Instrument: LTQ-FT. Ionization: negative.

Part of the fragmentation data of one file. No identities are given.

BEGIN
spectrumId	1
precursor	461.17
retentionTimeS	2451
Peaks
415.17,1.000
148.99,0.037
311.19,0.016
END

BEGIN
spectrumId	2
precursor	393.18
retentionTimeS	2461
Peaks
347.22,1.000
330.32,0.012
END

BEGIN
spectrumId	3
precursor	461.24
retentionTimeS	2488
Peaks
279.17,1.000
280.25,0.675
418.31,0.506
180.07,0.452
374.31,0.414
236.19,0.204
263.17,0.200
417.50,0.137
235.19,0.091
262.32,0.091
261.17,0.069
219.22,0.067
162.95,0.051
305.23,0.051
373.25,0.047
237.23,0.046
415.22,0.045
355.19,0.037
165.00,0.033
141.00,0.029
311.28,0.026
254.25,0.026
193.16,0.026
375.41,0.022
358.35,0.020
307.28,0.019
329.45,0.019
181.25,0.017
END

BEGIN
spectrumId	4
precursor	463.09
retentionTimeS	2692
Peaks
301.07,1.000
300.09,0.314
343.13,0.030
178.99,0.018
END

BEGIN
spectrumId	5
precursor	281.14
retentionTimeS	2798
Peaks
237.11,1.000
219.13,0.179
171.09,0.074
207.09,0.049
139.06,0.037
201.10,0.036
189.14,0.034
END

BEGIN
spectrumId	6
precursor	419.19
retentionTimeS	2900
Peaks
211.15,1.000
373.17,0.953
323.26,0.100
372.47,0.098
401.22,0.072
207.07,0.057
399.28,0.039
160.93,0.022
253.25,0.016
283.15,0.016
265.00,0.015
355.30,0.011
END

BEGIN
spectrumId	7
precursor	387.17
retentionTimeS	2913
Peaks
225.16,1.000
341.24,0.193
181.17,0.115
207.05,0.079
249.17,0.022
327.20,0.015
END

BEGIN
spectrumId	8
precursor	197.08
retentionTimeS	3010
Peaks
152.97,1.000
179.06,0.027
END

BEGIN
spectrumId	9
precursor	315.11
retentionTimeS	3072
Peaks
199.01,1.000
155.00,0.084
END

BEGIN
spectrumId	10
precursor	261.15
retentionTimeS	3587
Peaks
243.15,1.000
245.13,0.023
216.96,0.012
END

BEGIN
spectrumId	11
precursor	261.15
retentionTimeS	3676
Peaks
243.15,1.000
245.10,0.032
END

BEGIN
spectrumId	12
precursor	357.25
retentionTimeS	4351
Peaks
339.26,1.000
341.26,0.146
323.36,0.105
271.18,0.067
311.31,0.053
285.32,0.050
299.29,0.049
315.21,0.049
321.35,0.030
269.16,0.028
313.21,0.027
229.29,0.027
215.14,0.026
297.52,0.023
185.17,0.023
257.32,0.020
263.29,0.018
227.29,0.018
339.97,0.017
173.04,0.016
255.38,0.016
295.38,0.014
187.21,0.012
308.74,0.012
213.38,0.011
293.17,0.011
283.22,0.011
243.12,0.010
END
